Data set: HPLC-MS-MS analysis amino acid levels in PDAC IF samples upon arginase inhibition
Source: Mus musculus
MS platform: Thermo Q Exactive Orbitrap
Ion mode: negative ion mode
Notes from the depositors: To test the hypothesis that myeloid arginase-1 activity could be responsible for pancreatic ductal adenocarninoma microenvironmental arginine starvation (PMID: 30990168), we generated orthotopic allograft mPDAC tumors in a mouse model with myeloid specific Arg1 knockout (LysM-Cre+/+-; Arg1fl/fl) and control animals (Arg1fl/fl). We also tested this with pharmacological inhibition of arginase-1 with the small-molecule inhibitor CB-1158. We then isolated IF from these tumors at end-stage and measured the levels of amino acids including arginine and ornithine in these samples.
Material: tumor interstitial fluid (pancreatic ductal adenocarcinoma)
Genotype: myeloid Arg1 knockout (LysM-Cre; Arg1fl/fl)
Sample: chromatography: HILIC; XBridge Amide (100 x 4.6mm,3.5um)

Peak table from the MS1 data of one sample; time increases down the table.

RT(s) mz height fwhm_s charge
247 215.015 4.9e4 14 -
247 409.260 4.9e4 15 -
247 419.316 4.7e4 15 -
247 117.911 4.6e4 12 -
247 295.131 4.0e4 8 -
247 431.318 3.4e4 6 -
248 123.045 6.0e5 18 1
248 447.135 5.4e5 10 1
248 163.897 7.8e4 16 -
248 315.173 7.7e4 10 -
248 291.145 5.3e4 13 -
250 324.798 3.8e5 12 -
250 265.181 3.7e5 16 1
250 322.801 1.7e5 10 -
250 328.793 1.2e5 12 -
250 323.184 1.1e5 10 -
250 377.174 9.4e4 9 -
250 309.156 7.7e4 9 -
250 68.996 7.6e4 16 -
250 405.083 7.2e4 9 -
250 403.086 7.2e4 9 -
250 293.116 4.3e4 7 -
250 192.837 3.7e4 6 -
251 108.902 5.5e5 10 -
251 110.899 3.4e5 10 -
251 326.796 2.9e5 13 -
251 339.158 1.2e5 9 -
251 348.778 1.1e5 9 -
251 277.158 1.1e5 12 -
251 94.981 8.8e4 39 -
251 361.200 5.9e4 10 -
251 96.922 5.6e4 9 -
251 483.369 5.2e4 6 -
251 236.826 5.2e4 6 -
251 125.900 5.0e4 9 -
251 261.186 4.5e4 7 -
251 337.169 4.2e4 7 -
251 393.301 3.0e4 16 -
252 92.928 5.4e5 12 -
252 94.925 3.3e5 12 -
252 220.853 2.3e5 9 -
252 293.176 2.0e5 10 1
252 218.855 1.9e5 9 -
252 178.881 1.4e5 9 -
252 346.780 1.2e5 9 -
252 222.850 9.5e4 9 -
252 384.849 9.2e4 7 -
252 382.852 8.6e4 9 -
252 344.784 7.3e4 6 -
252 450.359 7.0e4 7 -
252 180.879 5.5e4 6 -
252 176.863 5.4e4 7 -
252 112.896 4.8e4 9 -
252 350.775 4.5e4 6 -
252 217.018 3.2e4 6 -
254 360.715 5.3e5 13 -
254 311.223 5.1e5 16 1
254 362.715 5.1e5 11 -
254 163.113 4.7e5 10 1
254 207.012 4.1e5 12 1
254 183.139 3.2e5 12 1
254 337.143 2.4e5 9 -
254 209.118 2.0e5 12 -
254 321.169 1.8e5 9 -
254 149.134 1.6e5 12 -
254 122.898 1.5e5 18 -
254 166.888 1.3e5 19 -
254 403.067 1.2e5 9 -
254 401.070 1.2e5 9 -
254 207.103 1.1e5 12 -
254 479.338 1.1e5 6 -
254 481.354 1.0e5 6 -
254 141.011 8.4e4 15 -
254 297.124 8.0e4 7 -
254 449.151 7.2e4 9 -
254 313.098 6.9e4 7 -
254 165.129 6.8e4 9 -
254 283.109 6.3e4 7 -
254 284.223 6.2e4 7 -
254 335.153 5.9e4 6 -
254 118.041 5.6e4 31 -
254 405.064 4.4e4 6 -
254 455.080 4.3e4 7 -
254 156.984 4.1e4 25 -
254 174.056 3.4e4 10 -
254 181.051 3.3e4 6 -
254 122.072 2.7e4 9 -
255 275.142 1.9e5 12 1
255 255.088 9.7e4 10 -
255 229.181 8.5e4 9 -
255 422.328 6.8e4 6 -
255 254.967 3.9e4 9 -
255 121.014 2.9e4 9 -
255 271.119 2.9e4 6 -
255 126.056 2.6e4 12 -
257 316.739 2.7e5 6 -
257 429.302 2.2e5 9 1
257 227.165 2.1e5 11 -
257 279.124 2.1e5 11 1
257 318.737 1.3e5 6 -
257 489.322 9.1e4 9 -
257 141.022 7.7e4 62 -
257 141.011 6.9e4 26 -
257 468.932 6.8e4 7 -
257 156.998 6.7e4 25 -
257 269.139 4.9e4 17 -
257 119.947 4.6e4 12 -
257 377.200 4.2e4 9 -
257 115.059 3.8e4 137 -
257 127.077 3.8e4 15 -
257 311.975 2.6e4 15 -
258 248.080 8.0e5 9 2
258 134.895 7.3e5 6 -
258 136.892 2.2e5 7 -
258 224.804 2.2e5 9 -
258 226.801 1.6e5 7 -
258 497.167 1.5e5 7 -
258 215.838 1.4e5 9 -
258 114.936 1.2e5 61 -
258 459.132 1.1e5 7 -
258 134.865 9.2e4 16 -
258 263.165 8.0e4 13 -
258 249.078 7.7e4 6 -
258 161.097 7.6e4 7 -
258 225.007 6.5e4 7 -
258 195.066 6.1e4 9 -
258 217.836 6.0e4 6 -
258 191.108 5.2e4 19 -
258 138.988 3.9e4 10 -
258 443.317 3.6e4 9 -
258 119.039 2.6e4 55 -
260 313.239 5.9e5 9 1
260 483.177 4.5e5 6 1
260 157.087 2.8e5 10 -
260 125.900 2.1e5 13 -
260 467.203 1.8e5 9 -
260 481.188 1.6e5 6 -
260 241.072 1.6e5 7 -
260 156.912 1.4e5 69 -
260 147.118 1.3e5 10 -
260 244.138 1.0e5 7 -
260 309.207 9.3e4 14 -
260 429.227 9.2e4 6 -
260 96.302 7.1e4 6 -
260 127.897 6.5e4 16 -
260 349.215 6.5e4 6 -
260 167.020 6.4e4 7 -
260 407.245 6.0e4 7 -
260 112.923 5.5e4 16 -
260 136.863 5.2e4 11 -
260 463.343 4.5e4 7 -
260 223.798 4.1e4 10 -
260 185.028 4.0e4 7 -
260 119.025 2.9e4 72 -
261 173.009 6.8e5 38 1
261 123.902 4.7e5 14 -
261 167.108 3.9e5 8 -
261 334.914 3.6e5 38 -
261 155.108 2.7e5 10 -
261 249.126 1.1e5 7 -
261 181.992 9.7e4 10 -
261 251.142 7.6e4 6 -
261 235.134 7.5e4 8 -
261 311.127 6.7e4 7 -
261 391.286 6.3e4 10 -
261 484.364 5.9e4 7 -
261 295.153 5.8e4 8 -
261 349.202 5.1e4 7 -
261 171.066 3.8e4 41 -
261 121.039 3.0e4 50 -
262 211.134 7.0e5 7 1
262 185.118 6.8e5 7 1
262 137.025 5.7e5 10 1
262 163.077 4.6e5 9 1
262 253.145 4.3e5 7 1
262 436.284 3.7e5 9 1
262 333.207 2.7e5 10 1
262 353.234 2.0e5 7 1
262 359.190 1.8e5 6 -
262 389.192 1.7e5 6 -
262 226.145 1.6e5 6 -
262 252.160 1.5e5 7 -
262 462.299 1.5e5 7 -
262 121.102 1.5e5 7 -
262 171.012 1.4e5 9 -
262 315.197 1.4e5 13 -
262 383.244 1.3e5 9 1
262 452.279 1.3e5 6 -
262 464.315 1.2e5 9 -
262 283.191 1.2e5 8 -
262 257.176 1.1e5 9 -
262 285.207 1.1e5 8 -
262 201.150 1.0e5 7 -
262 329.234 1.0e5 7 -
262 379.249 9.9e4 23 -
262 281.176 8.7e4 10 -
262 233.118 8.6e4 6 -
262 480.310 8.6e4 6 -
262 199.134 8.3e4 17 -
262 251.129 8.0e4 10 -
